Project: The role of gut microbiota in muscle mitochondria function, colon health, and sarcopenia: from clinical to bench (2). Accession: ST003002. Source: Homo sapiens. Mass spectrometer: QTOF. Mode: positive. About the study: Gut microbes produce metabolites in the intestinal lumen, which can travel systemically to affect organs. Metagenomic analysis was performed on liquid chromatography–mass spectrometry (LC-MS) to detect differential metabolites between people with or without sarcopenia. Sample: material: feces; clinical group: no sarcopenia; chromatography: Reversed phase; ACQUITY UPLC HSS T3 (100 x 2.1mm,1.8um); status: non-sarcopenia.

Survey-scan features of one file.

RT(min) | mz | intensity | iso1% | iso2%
7.16 | 295.2 | 9.6e2 | - | -
7.16 | 89.1 | 2.8e2 | - | -
7.17 | 263.0 | 4.8e2 | - | -
7.17 | 350.2 | 4.6e2 | - | -
7.18 | 479.3 | 3.2e2 | - | -
7.19 | 255.2 | 3.9e2 | - | -
7.19 | 277.2 | 3.1e2 | - | -
7.19 | 307.2 | 2.8e2 | - | -
7.19 | 495.3 | 3.0e2 | - | -
7.21 | 533.3 | 4.6e2 | - | -
7.21 | 130.2 | 3.6e2 | - | -
7.22 | 491.3 | 5.4e2 | - | -
7.22 | 449.3 | 3.3e2 | - | -
7.22 | 421.3 | 2.9e2 | - | -
7.23 | 429.2 | 7.3e2 | - | -
7.23 | 563.4 | 3.7e2 | - | -
7.23 | 473.3 | 3.2e2 | - | -
7.23 | 159.0 | 3.1e2 | - | -
7.23 | 545.3 | 2.8e2 | - | -
7.24 | 373.3 | 9.4e2 | - | -
7.24 | 380.3 | 8.9e2 | - | -
7.24 | 339.0 | 7.4e2 | - | -
7.24 | 447.3 | 6.1e2 | - | -
7.24 | 493.3 | 5.2e2 | - | -
7.24 | 445.3 | 3.6e2 | - | -
7.24 | 281.2 | 6.0e2 | - | -
7.24 | 249.2 | 3.1e2 | - | -
7.24 | 489.3 | 2.8e2 | - | -
7.25 | 411.3 | 4.7e2 | - | -
7.25 | 299.2 | 4.1e2 | - | -
7.25 | 89.1 | 2.8e2 | - | -
7.26 | 349.2 | 3.0e2 | - | -
7.27 | 291.2 | 5.0e2 | - | -
7.27 | 393.2 | 4.1e2 | - | -
7.27 | 529.9 | 3.4e2 | - | -
7.28 | 443.3 | 4.3e2 | - | -
7.29 | 436.3 | 8.7e2 | - | -
7.29 | 370.1 | 4.1e2 | - | -
7.29 | 369.3 | 2.5e3 | 24 | -
7.29 | 335.2 | 7.5e2 | - | -
